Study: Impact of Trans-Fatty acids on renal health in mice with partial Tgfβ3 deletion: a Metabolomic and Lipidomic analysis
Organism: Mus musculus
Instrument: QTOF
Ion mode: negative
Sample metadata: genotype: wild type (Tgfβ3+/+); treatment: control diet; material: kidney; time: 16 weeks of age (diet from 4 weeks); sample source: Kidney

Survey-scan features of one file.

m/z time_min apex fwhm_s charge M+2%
1251.178 21.24 1.2e3 143 - -
1261.205 21.24 1.1e3 32 - -
336.877 21.26 1.5e3 13 - -
1249.183 21.26 1.4e3 125 - -
188.933 21.28 1.8e3 49 - -
740.081 21.28 1.3e3 508 - -
236.948 21.28 1.2e3 43 - -
393.172 21.29 1.3e3 157 - -
274.863 21.29 1.1e3 49 - -
363.927 21.29 9.7e2 14 - -
342.843 21.29 9.3e2 13 - -
956.967 21.31 1.1e3 23 - -
129.976 21.33 1.6e3 670 - -
207.921 21.33 1.2e3 25 - -
97.946 21.34 1.3e3 19 - -
216.872 21.34 1.2e3 5 - -
178.950 21.36 1.3e3 40 - -
768.711 21.36 1.0e3 25 - -
511.821 21.38 1.1e3 56 - -
268.898 21.38 9.9e2 12 - -
291.883 21.41 1.2e3 16 - -
306.911 21.43 1.3e3 15 - -
1263.186 21.43 1.2e3 125 - -
1248.184 21.44 1.3e3 149 - -
455.792 21.44 1.1e3 38 - -
188.887 21.44 1.1e3 18 - -
289.935 21.44 9.6e2 6 - -
339.875 21.46 1.4e3 105 - -
465.919 21.51 1.1e3 53 - -
365.890 21.53 1.1e3 76 - -
330.894 21.53 1.1e3 46 - -
281.952 21.53 1.0e3 7 - -
344.860 21.53 9.7e2 9 - -
250.940 21.53 9.7e2 10 - -
150.962 21.54 9.9e2 28 - -
363.923 21.54 9.3e2 8 - -
86.976 21.56 1.2e3 131 - -
421.843 21.56 1.2e3 11 - -
416.848 21.56 1.0e3 27 - -
303.883 21.56 9.5e2 7 - -
362.942 21.58 1.1e3 105 - -
418.849 21.58 1.1e3 52 - -
208.983 21.58 1.1e3 38 - -
276.899 21.58 9.7e2 28 - -
248.884 21.59 1.3e3 36 - -
184.890 21.59 1.1e3 121 - -
233.946 21.59 1.1e3 17 - -
147.011 21.61 1.4e3 46 - -
291.883 21.61 1.1e3 6 - -
289.935 21.61 9.7e2 13 - -
266.151 21.61 9.7e2 32 - -
201.894 21.63 9.9e2 27 - -
309.858 21.64 1.4e3 486 - -
806.069 21.64 1.1e3 6 - -
120.939 21.64 1.1e3 70 - -
205.985 21.64 9.6e2 8 - -
426.891 21.66 1.2e3 266 - -
252.996 21.66 1.1e3 14 - -
476.829 21.66 1.0e3 31 - -
608.806 21.66 1.0e3 11 - -
267.934 21.66 9.6e2 23 - -
225.897 21.66 9.6e2 28 - -
182.898 21.68 1.4e3 119 - -
233.939 21.69 1.1e3 16 - -
1260.208 21.73 1.4e3 148 - -
1262.190 21.73 1.2e3 117 - -
236.949 21.74 1.2e3 14 - -
116.986 21.74 1.1e3 8 - -
94.995 21.74 9.5e2 9 - -
246.935 21.74 9.3e2 9 - -
225.916 21.76 1.1e3 32 - -
392.884 21.76 9.7e2 15 - -
152.897 21.78 1.4e3 8 - -
291.882 21.78 1.1e3 11 - -
281.951 21.79 1.1e3 12 - -
421.840 21.81 1.6e3 707 - -
274.863 21.83 1.0e3 31 - -
191.931 21.84 1.6e3 85 - -
123.878 21.84 1.0e3 19 - -
248.937 21.86 9.6e2 38 - -
526.977 21.88 1.1e3 47 - -
291.885 21.88 1.0e3 6 - -
143.937 21.89 1.7e3 113 - -
233.943 21.89 1.0e3 10 - -
97.946 21.91 9.5e2 10 - -
188.947 21.93 2.0e3 49 - -
1250.179 21.93 1.7e3 152 - -
151.894 21.93 1.0e3 22 - -
306.910 21.96 1.1e3 20 - -
248.883 21.96 1.1e3 12 - -
236.948 21.98 1.3e3 35 - -
268.897 21.98 9.5e2 45 - -
178.950 21.99 1.2e3 58 - -
310.859 21.99 1.1e3 18 - -
116.986 21.99 1.0e3 10 - -
1272.207 22.01 1.4e3 153 1 -
291.886 22.01 1.1e3 9 - -
1275.205 22.01 1.1e3 122 - -
445.831 22.01 1.0e3 6 - -
660.972 22.01 9.9e2 13 - -
152.899 22.03 1.6e3 181 - -
954.103 22.03 9.7e2 19 - -
1252.174 22.03 9.5e2 113 - -
329.958 22.04 9.7e2 11 - -
233.947 22.08 1.0e3 10 - -
200.986 22.09 1.3e3 68 - -
319.890 22.11 1.1e3 46 - -
374.985 22.11 1.0e3 53 - -
266.152 22.11 1.0e3 9 - -
365.890 22.13 1.2e3 18 - -
1036.993 22.14 1.2e3 193 - -
281.952 22.14 1.0e3 14 - -
222.949 22.16 1.3e3 54 - -
1264.180 22.16 1.2e3 135 1 -
110.978 22.18 1.7e3 75 - -
336.865 22.19 2.4e3 48 - -
248.883 22.19 1.4e3 11 - -
1258.210 22.19 1.2e3 131 - -
236.927 22.19 1.1e3 25 - -
480.880 22.19 1.1e3 147 - -
129.868 22.21 1.5e3 22 - -
231.931 22.21 1.4e3 159 - -
494.875 22.21 1.3e3 223 - -
392.886 22.21 9.5e2 14 - -
124.934 22.21 9.4e2 7 - -
219.966 22.23 1.9e3 148 - -
324.889 22.23 1.8e3 134 - -
1274.206 22.23 1.4e3 156 - -
367.903 22.23 1.2e3 85 - -
344.861 22.23 1.1e3 14 - -
175.910 22.23 1.0e3 12 - -
252.996 22.24 9.7e2 12 - -
303.861 22.26 1.2e3 33 - -
455.792 22.26 9.8e2 35 - -
608.804 22.26 9.4e2 4 - -
255.008 22.28 1.1e3 15 - -
416.848 22.29 9.8e2 27 - -
522.987 22.29 9.7e2 8 - -
305.863 22.31 2.0e3 214 - -
205.985 22.31 1.0e3 4 - -
233.939 22.31 1.0e3 16 - -
291.883 22.33 1.1e3 15 - -
229.916 22.33 9.3e2 9 - -
248.883 22.34 1.2e3 10 - -
221.025 22.34 1.2e3 34 - -
1322.203 22.34 1.0e3 25 1 -
310.991 22.34 9.6e2 22 - -
620.777 22.36 1.1e3 114 - -
1334.225 22.38 1.1e3 21 - -
174.997 22.41 1.2e3 80 - -
384.862 22.41 1.1e3 131 - -
546.981 22.41 9.5e2 17 - -
342.848 22.43 1.2e3 60 - -
268.983 22.43 1.0e3 21 - -
244.985 22.44 2.8e3 99 - -
523.778 22.44 1.2e3 294 - -
94.995 22.44 1.1e3 35 - -
426.891 22.44 1.0e3 18 - -
418.847 22.44 9.4e2 37 - -
144.992 22.46 2.4e3 80 - -
225.897 22.46 1.1e3 13 - -
1333.231 22.46 9.5e2 34 - -
93.035 22.48 1.6e3 152 - -
170.988 22.48 1.5e3 106 - -
330.896 22.48 1.1e3 44 - -
510.981 22.49 1.5e3 101 - -
171.875 22.49 1.1e3 92 - -
424.984 22.51 1.2e3 60 - -
1348.225 22.51 1.0e3 108 - -
276.897 22.51 1.0e3 8 - -
154.992 22.53 1.6e3 114 - -
270.978 22.53 1.4e3 79 - -
646.972 22.53 1.2e3 58 - -
162.933 22.53 1.1e3 94 - -
451.970 22.53 1.1e3 13 - -
278.987 22.54 2.9e3 109 - -
512.973 22.54 1.9e3 116 - -
188.946 22.54 1.9e3 27 - -
336.877 22.54 1.6e3 11 - -
390.874 22.54 1.0e3 11 - -
340.985 22.56 1.5e3 412 - -
444.016 22.56 1.0e3 15 - -
149.907 22.56 9.4e2 13 - -
378.981 22.58 1.7e3 108 - -
410.987 22.58 1.0e3 17 - -
878.087 22.58 9.7e2 13 - -
228.990 22.59 2.7e3 123 - -
328.982 22.59 2.5e3 130 - -
188.933 22.59 2.2e3 28 - -
254.986 22.59 1.9e3 100 - -
480.815 22.59 1.0e3 59 - -
255.008 22.59 9.9e2 16 - -
804.970 22.59 9.8e2 9 - -
462.977 22.61 1.5e3 128 - -
890.950 22.61 1.2e3 54 - -
181.992 22.61 1.2e3 31 - -
104.996 22.61 1.1e3 40 - -
151.893 22.61 1.0e3 26 - -
329.029 22.61 9.9e2 7 - -
1045.935 22.61 9.4e2 18 - -
